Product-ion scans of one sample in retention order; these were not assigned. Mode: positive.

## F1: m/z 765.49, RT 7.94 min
219.173: 4%, 376.327: 5%, 389.192: 8%, 390.248: 100%, 579.830: 4%, 580.653: 36%, 663.541: 10%, 705.516: 5%, 730.508: 5%, 735.460: 5%
736.091: 5%, 747.462: 22%, 748.390: 11%, 756.867: 9%

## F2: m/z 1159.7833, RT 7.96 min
420.277: 17%, 445.240: 21%, 734.709: 14%, 795.877: 14%, 827.050: 17%, 844.581: 21%, 848.552: 18%, 899.733: 34%, 928.052: 24%, 943.773: 56%
958.246: 23%, 993.849: 26%, 1042.932: 12%, 1072.909: 95%, 1074.538: 48%, 1090.030: 19%, 1124.869: 81%, 1142.732: 100%

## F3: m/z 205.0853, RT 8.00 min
107.143: 5%, 123.152: 12%, 135.158: 40%, 137.117: 6%, 149.181: 100%, 163.190: 41%, 177.211: 72%, 187.192: 39%

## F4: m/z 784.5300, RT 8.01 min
199.153: 14%, 398.292: 19%, 407.236: 11%, 408.402: 20%, 409.291: 100%, 496.464: 11%, 571.135: 16%, 697.329: 11%, 713.624: 14%, 724.224: 26%
739.262: 16%, 748.456: 15%, 749.597: 53%, 754.413: 37%, 755.174: 67%, 766.673: 47%, 767.620: 75%, 776.305: 12%

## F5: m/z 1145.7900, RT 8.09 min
269.270: 14%, 530.422: 19%, 536.193: 17%, 637.752: 25%, 883.791: 23%, 884.836: 29%, 891.611: 22%, 1041.164: 9%, 1058.967: 25%, 1068.255: 16%
1071.526: 26%, 1074.652: 9%, 1100.869: 11%, 1109.643: 16%, 1111.180: 11%, 1117.912: 9%, 1122.645: 53%, 1128.658: 100%

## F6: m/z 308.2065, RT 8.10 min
140.158: 6%, 173.212: 3%, 207.115: 100%, 208.226: 4%, 224.122: 45%, 225.103: 14%, 234.164: 4%, 248.216: 3%, 250.165: 6%, 252.093: 6%
262.227: 5%, 272.298: 6%, 276.329: 4%, 280.233: 4%, 290.238: 40%, 291.194: 41%, 299.880: 3%

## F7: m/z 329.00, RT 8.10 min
98.984: 100%, 174.992: 12%, 176.989: 6%

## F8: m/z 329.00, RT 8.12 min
175.015: 12%, 176.992: 6%, 199.078: 5%, 251.022: 50%, 252.988: 100%, 310.248: 5%, 311.222: 7%

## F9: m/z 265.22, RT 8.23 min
123.098: 18%, 127.109: 13%, 137.098: 9%, 143.086: 9%, 149.178: 13%, 151.172: 13%, 179.128: 14%, 181.125: 9%, 189.156: 16%, 191.164: 9%
195.121: 9%, 205.223: 9%, 207.136: 16%, 209.158: 13%, 219.135: 59%, 229.222: 21%, 233.139: 34%, 247.181: 100%

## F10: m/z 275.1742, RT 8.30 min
135.139: 5%, 149.125: 13%, 153.099: 23%, 169.110: 6%, 175.194: 3%, 191.180: 4%, 201.143: 6%, 205.148: 5%, 215.171: 7%, 217.213: 6%
218.180: 5%, 219.157: 100%, 229.159: 11%, 231.241: 4%, 233.190: 9%, 247.310: 8%, 257.207: 48%, 258.230: 4%

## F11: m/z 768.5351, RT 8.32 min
184.239: 5%, 374.379: 8%, 376.324: 33%, 377.379: 13%, 392.335: 35%, 393.291: 100%, 393.904: 3%, 446.361: 8%, 453.455: 4%, 467.441: 4%
560.449: 4%, 693.506: 3%, 705.538: 4%, 724.717: 4%, 750.754: 38%, 751.572: 43%, 760.135: 4%

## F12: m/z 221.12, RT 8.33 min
119.049: 1%, 135.080: 1%, 137.059: 4%, 147.080: 3%, 149.059: 1%, 149.096: 1%, 151.075: 3%, 151.111: 1%, 161.096: 1%, 165.054: 16%
165.091: 3%, 175.111: 2%, 179.106: 6%, 193.122: 8%, 203.106: 1%, 203.143: 2%, 203.179: 1%, 221.117: 100%

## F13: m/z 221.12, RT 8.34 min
137.103: 5%, 147.127: 4%, 151.192: 6%, 163.213: 7%, 165.086: 100%, 175.186: 3%, 177.207: 4%, 179.208: 9%, 193.225: 14%, 203.242: 66%

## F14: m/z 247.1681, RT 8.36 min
125.096: 4%, 135.080: 6%, 149.059: 9%, 149.096: 6%, 163.075: 4%, 163.111: 8%, 173.096: 5%, 175.111: 4%, 177.090: 29%, 187.111: 3%
189.127: 4%, 191.106: 32%, 201.127: 14%, 203.142: 4%, 219.137: 5%, 229.122: 3%, 229.158: 15%, 247.168: 100%

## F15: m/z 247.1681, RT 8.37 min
125.111: 10%, 135.072: 9%, 149.072: 14%, 163.137: 9%, 173.120: 6%, 175.116: 8%, 177.094: 46%, 187.227: 6%, 189.106: 20%, 191.096: 98%
201.141: 22%, 203.131: 11%, 205.133: 6%, 219.132: 16%, 229.147: 100%, 247.167: 3%

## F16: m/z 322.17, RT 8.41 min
149.093: 6%, 151.111: 6%, 220.198: 11%, 221.247: 10%, 234.201: 6%, 236.212: 9%, 238.095: 9%, 251.203: 12%, 262.219: 12%, 263.223: 8%
264.230: 8%, 266.163: 31%, 276.277: 8%, 277.265: 10%, 286.275: 11%, 303.363: 34%, 304.257: 100%, 305.194: 67%

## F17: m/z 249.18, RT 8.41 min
109.101: 17%, 127.075: 100%, 135.080: 58%, 149.059: 45%, 149.096: 29%, 151.075: 33%, 161.096: 21%, 163.111: 12%, 165.091: 14%, 175.111: 54%
179.070: 17%, 179.106: 29%, 189.127: 16%, 193.122: 38%, 203.143: 26%, 221.116: 10%, 231.137: 72%, 231.174: 44%

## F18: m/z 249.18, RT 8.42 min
109.116: 6%, 127.037: 34%, 135.146: 10%, 149.086: 17%, 151.167: 3%, 161.188: 4%, 163.208: 4%, 175.128: 16%, 176.133: 4%, 179.107: 12%
189.191: 10%, 191.117: 8%, 193.159: 13%, 203.141: 7%, 207.204: 5%, 217.162: 4%, 221.216: 6%, 231.180: 100%

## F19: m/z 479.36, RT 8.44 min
102.127: 70%, 103.131: 28%, 104.133: 4%, 123.117: 3%, 161.036: 10%, 163.051: 19%, 179.046: 13%, 193.062: 26%, 207.113: 7%, 213.146: 5%
224.139: 4%, 308.196: 100%, 367.268: 11%, 374.243: 34%, 392.254: 20%, 423.132: 21%

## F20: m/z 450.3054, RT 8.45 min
115.075: 4%, 135.080: 6%, 209.117: 24%, 265.178: 7%, 308.196: 67%, 374.242: 45%, 377.262: 20%, 392.253: 100%

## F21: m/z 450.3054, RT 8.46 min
376.384: 14%, 377.331: 8%, 392.242: 100%, 405.376: 3%, 431.372: 4%, 432.389: 22%, 433.299: 22%

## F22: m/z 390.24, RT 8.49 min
223.190: 3%, 306.181: 100%, 307.152: 17%, 362.238: 5%, 372.354: 4%

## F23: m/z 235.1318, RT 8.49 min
95.049: 9%, 113.059: 8%, 123.080: 5%, 135.080: 4%, 147.080: 5%, 149.059: 23%, 151.075: 8%, 161.096: 6%, 165.090: 9%, 175.111: 5%
179.070: 39%, 179.106: 4%, 189.091: 6%, 189.127: 30%, 217.122: 100%, 235.132: 59%

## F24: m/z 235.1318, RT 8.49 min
113.145: 5%, 135.169: 5%, 149.106: 6%, 151.108: 7%, 165.096: 9%, 179.098: 31%, 189.124: 12%, 193.148: 4%, 207.178: 4%, 217.106: 100%

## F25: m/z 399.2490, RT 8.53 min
199.105: 16%, 299.191: 100%, 343.174: 6%, 381.268: 3%

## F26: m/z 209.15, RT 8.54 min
57.069: 4%, 109.116: 14%, 121.163: 8%, 125.169: 5%, 126.125: 3%, 135.101: 13%, 139.135: 8%, 149.080: 21%, 153.086: 29%, 163.171: 18%
165.207: 18%, 167.098: 18%, 173.221: 4%, 181.162: 12%, 191.152: 100%

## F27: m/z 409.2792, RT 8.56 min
123.124: 8%, 137.163: 5%, 291.065: 7%, 293.218: 6%, 295.068: 5%, 297.286: 11%, 309.289: 7%, 327.142: 15%, 335.291: 11%, 336.251: 11%
351.377: 8%, 353.214: 8%, 363.352: 9%, 373.338: 14%, 391.255: 90%, 392.275: 100%, 393.239: 5%, 394.344: 19%

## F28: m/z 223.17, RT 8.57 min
95.103: 4%, 99.084: 4%, 123.090: 8%, 127.152: 4%, 135.129: 4%, 137.041: 6%, 139.110: 9%, 149.111: 5%, 151.180: 5%, 153.068: 14%
163.183: 10%, 165.199: 14%, 167.119: 19%, 177.203: 11%, 181.172: 5%, 187.219: 10%, 195.163: 8%, 205.138: 100%

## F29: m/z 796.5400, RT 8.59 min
121.064: 12%, 131.070: 13%, 133.086: 100%, 147.080: 13%, 149.096: 6%, 165.091: 18%, 175.096: 9%, 177.112: 31%, 191.106: 8%, 209.117: 7%
211.132: 5%, 221.138: 6%, 233.189: 46%, 259.205: 9%, 277.216: 84%, 303.231: 5%, 321.242: 10%, 796.541: 7%

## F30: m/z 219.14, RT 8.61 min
83.099: 9%, 97.066: 6%, 109.148: 6%, 119.156: 4%, 121.125: 5%, 123.152: 8%, 135.106: 23%, 145.180: 21%, 149.124: 49%, 161.081: 17%
163.145: 37%, 173.226: 14%, 175.180: 17%, 177.137: 25%, 191.142: 29%, 201.083: 100%

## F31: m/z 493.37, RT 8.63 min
102.111: 81%, 135.056: 7%, 209.109: 8%, 338.402: 5%, 375.338: 6%, 380.343: 40%, 381.288: 37%, 392.264: 100%, 419.261: 4%, 433.402: 12%
435.451: 11%, 447.230: 5%, 448.259: 10%, 457.356: 6%, 461.424: 4%, 475.233: 49%, 476.350: 28%, 484.821: 5%

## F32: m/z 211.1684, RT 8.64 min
95.085: 9%, 97.101: 4%, 109.064: 3%, 109.101: 15%, 111.116: 2%, 113.059: 2%, 123.080: 9%, 123.116: 8%, 127.075: 11%, 137.096: 4%
137.132: 1%, 141.091: 8%, 151.111: 3%, 155.106: 3%, 165.163: 16%, 193.122: 1%, 193.158: 3%, 211.169: 100%

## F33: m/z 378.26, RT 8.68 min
115.107: 6%, 123.132: 6%, 211.164: 6%, 266.213: 76%, 276.328: 8%, 277.244: 8%, 292.302: 18%, 294.252: 33%, 295.222: 29%, 303.262: 10%
304.278: 11%, 308.209: 13%, 320.326: 8%, 322.291: 9%, 333.415: 13%, 336.336: 6%, 360.318: 100%, 361.333: 17%

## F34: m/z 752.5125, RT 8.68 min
121.064: 18%, 131.070: 12%, 133.086: 100%, 134.089: 18%, 147.080: 18%, 148.083: 6%, 149.096: 7%, 165.091: 22%, 166.094: 7%, 175.096: 7%
177.112: 24%, 191.106: 6%, 209.116: 7%, 233.189: 45%, 234.193: 34%, 259.205: 6%, 277.216: 62%, 278.219: 50%

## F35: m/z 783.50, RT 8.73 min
308.188: 3%, 374.253: 18%, 391.437: 10%, 392.297: 100%, 408.356: 3%, 482.464: 4%, 725.665: 4%, 748.536: 3%, 753.404: 3%, 765.548: 12%

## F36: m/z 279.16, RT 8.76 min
149.114: 22%, 195.094: 4%, 203.238: 4%, 205.054: 100%, 219.239: 4%, 221.269: 4%, 223.185: 9%, 233.240: 4%, 261.166: 31%

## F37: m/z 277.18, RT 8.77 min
109.104: 5%, 137.180: 9%, 149.074: 8%, 155.079: 22%, 165.086: 8%, 193.190: 5%, 203.123: 4%, 217.208: 5%, 219.198: 4%, 221.124: 100%
231.209: 4%, 235.106: 3%, 249.193: 5%, 259.151: 94%

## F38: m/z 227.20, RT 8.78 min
95.085: 13%, 99.080: 3%, 107.085: 4%, 109.101: 17%, 121.101: 13%, 123.117: 13%, 125.096: 3%, 127.111: 4%, 135.116: 11%, 139.111: 5%
149.132: 16%, 151.148: 35%, 181.158: 3%, 191.179: 50%, 199.113: 3%, 209.153: 5%, 209.189: 7%, 227.200: 100%

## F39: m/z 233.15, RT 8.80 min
97.106: 5%, 107.115: 7%, 135.069: 54%, 137.134: 6%, 149.081: 55%, 151.155: 3%, 159.143: 4%, 161.175: 4%, 163.138: 55%, 173.075: 10%
175.135: 12%, 177.193: 47%, 187.224: 12%, 189.187: 8%, 191.244: 22%, 205.092: 30%, 215.137: 100%

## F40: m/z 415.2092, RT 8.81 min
91.097: 4%, 119.080: 100%, 127.055: 5%, 133.060: 6%, 277.083: 6%, 295.090: 22%, 397.285: 6%

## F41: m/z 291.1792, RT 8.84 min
123.145: 4%, 149.055: 14%, 151.194: 6%, 169.091: 19%, 179.066: 31%, 193.035: 5%, 207.239: 6%, 217.209: 5%, 221.187: 16%, 231.127: 4%
233.241: 6%, 234.275: 8%, 235.127: 100%, 245.243: 9%, 249.236: 6%, 255.258: 4%, 263.298: 6%, 273.184: 57%

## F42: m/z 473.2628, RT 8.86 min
283.128: 8%, 359.275: 5%, 360.266: 12%, 361.315: 9%, 371.390: 7%, 372.296: 11%, 387.172: 11%, 408.797: 15%, 413.379: 4%, 415.370: 4%
417.385: 12%, 425.342: 6%, 427.350: 9%, 428.265: 5%, 441.364: 4%, 455.373: 20%, 456.369: 14%, 464.815: 100%

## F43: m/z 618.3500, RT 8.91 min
101.059: 5%, 111.044: 19%, 129.054: 25%, 147.065: 4%, 183.101: 27%, 201.112: 100%, 255.159: 15%, 311.148: 8%, 329.159: 19%, 383.206: 9%
401.216: 41%, 511.252: 4%, 529.263: 4%, 601.320: 9%

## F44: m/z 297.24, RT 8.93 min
99.091: 23%, 109.101: 25%, 121.101: 7%, 123.116: 16%, 137.096: 10%, 139.111: 9%, 140.143: 28%, 147.080: 9%, 149.132: 17%, 151.148: 9%
175.075: 20%, 203.179: 8%, 233.226: 15%, 243.210: 8%, 251.236: 17%, 261.221: 20%, 279.231: 100%, 297.240: 11%

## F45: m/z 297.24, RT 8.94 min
99.134: 6%, 140.182: 6%, 155.159: 5%, 165.191: 5%, 175.191: 6%, 233.210: 10%, 251.241: 12%, 261.228: 9%, 279.250: 100%, 280.215: 4%

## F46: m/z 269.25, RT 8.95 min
95.098: 4%, 109.130: 21%, 123.132: 23%, 127.107: 25%, 135.078: 9%, 137.139: 18%, 149.152: 5%, 151.142: 6%, 163.165: 8%, 177.161: 7%
191.173: 11%, 193.172: 13%, 195.133: 94%, 213.021: 9%, 223.195: 14%, 233.225: 72%, 237.129: 37%, 251.218: 100%

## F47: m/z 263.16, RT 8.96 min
113.056: 5%, 135.076: 7%, 141.089: 54%, 149.088: 16%, 151.102: 5%, 175.143: 5%, 177.100: 6%, 179.108: 6%, 189.179: 8%, 203.178: 7%
205.170: 9%, 207.116: 15%, 217.155: 29%, 219.274: 5%, 221.186: 6%, 233.176: 7%, 235.126: 6%, 245.203: 100%

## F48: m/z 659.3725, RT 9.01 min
321.349: 13%, 501.204: 7%, 511.487: 10%, 520.495: 19%, 527.495: 9%, 529.388: 7%, 531.480: 9%, 543.453: 7%, 546.864: 7%, 547.579: 100%
599.363: 22%, 601.570: 12%, 612.595: 10%, 623.529: 8%, 627.429: 17%, 629.588: 13%, 641.486: 44%, 642.539: 37%

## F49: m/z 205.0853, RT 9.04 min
109.112: 27%, 121.138: 22%, 123.156: 14%, 133.071: 3%, 135.099: 53%, 145.080: 3%, 147.116: 9%, 149.198: 100%, 161.167: 5%, 163.170: 45%
177.171: 41%, 187.135: 50%

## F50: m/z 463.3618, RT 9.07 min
350.291: 6%, 351.211: 7%, 361.294: 4%, 376.341: 100%, 387.234: 6%, 390.279: 8%, 393.294: 4%, 403.284: 9%, 404.289: 4%, 405.290: 20%
407.090: 33%, 417.351: 4%, 418.311: 6%, 419.232: 4%, 427.257: 8%, 444.423: 6%, 445.388: 75%, 446.201: 92%

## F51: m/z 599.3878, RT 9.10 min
159.033: 6%, 184.174: 36%, 216.103: 64%, 298.174: 100%, 302.173: 27%, 385.270: 58%, 411.309: 3%, 416.299: 24%, 459.324: 5%, 467.363: 53%
499.344: 41%, 525.381: 4%, 538.402: 6%, 539.346: 6%, 541.443: 6%, 567.373: 3%, 581.346: 11%, 582.478: 6%

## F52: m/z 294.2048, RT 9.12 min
221.155: 83%, 276.160: 14%, 277.157: 100%

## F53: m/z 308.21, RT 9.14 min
102.091: 6%, 207.113: 100%, 224.139: 62%, 225.123: 4%, 290.186: 8%, 291.170: 4%

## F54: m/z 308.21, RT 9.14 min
207.071: 100%, 224.126: 48%, 225.092: 11%, 290.214: 18%, 291.172: 24%

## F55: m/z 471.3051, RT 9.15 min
102.121: 11%, 133.070: 4%, 177.123: 4%, 184.179: 6%, 277.250: 11%, 302.227: 4%, 321.246: 5%, 359.240: 100%, 371.257: 14%, 424.358: 13%
453.351: 3%

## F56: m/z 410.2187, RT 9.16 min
243.089: 2%, 326.163: 11%, 327.143: 4%, 327.173: 2%, 328.150: 1%, 336.147: 10%, 337.150: 2%, 374.243: 1%, 392.209: 2%, 393.214: 1%
410.220: 100%

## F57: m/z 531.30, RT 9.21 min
116.106: 4%, 121.064: 9%, 133.086: 41%, 165.090: 22%, 177.112: 15%, 209.116: 11%, 233.189: 8%, 253.142: 4%, 271.154: 6%, 277.215: 30%
315.181: 5%, 321.241: 6%, 359.205: 100%, 471.330: 59%

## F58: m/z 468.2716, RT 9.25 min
227.192: 7%, 383.100: 6%, 405.344: 3%, 410.253: 6%, 422.309: 3%, 423.334: 7%, 433.318: 7%, 449.426: 4%, 450.364: 18%, 451.321: 21%
459.856: 100%

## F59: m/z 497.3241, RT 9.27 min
365.372: 20%, 367.312: 11%, 379.332: 22%, 395.299: 12%, 410.289: 100%, 423.408: 21%, 437.361: 39%, 439.367: 29%, 440.666: 11%, 452.357: 21%
461.241: 19%, 462.306: 13%, 465.287: 13%, 467.211: 27%, 479.369: 86%, 480.296: 44%, 488.352: 18%, 489.036: 20%

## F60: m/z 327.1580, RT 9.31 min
149.059: 18%, 177.054: 8%, 205.085: 100%, 309.148: 45%

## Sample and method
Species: Homo sapiens
Mass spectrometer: LTQ Orbitrap Velos
Method: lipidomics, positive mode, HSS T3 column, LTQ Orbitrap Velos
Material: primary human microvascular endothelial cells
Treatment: icMERS-CoV infection
Time: 48 h
Extract: MPLEx chloroform phase (lipids)
Title: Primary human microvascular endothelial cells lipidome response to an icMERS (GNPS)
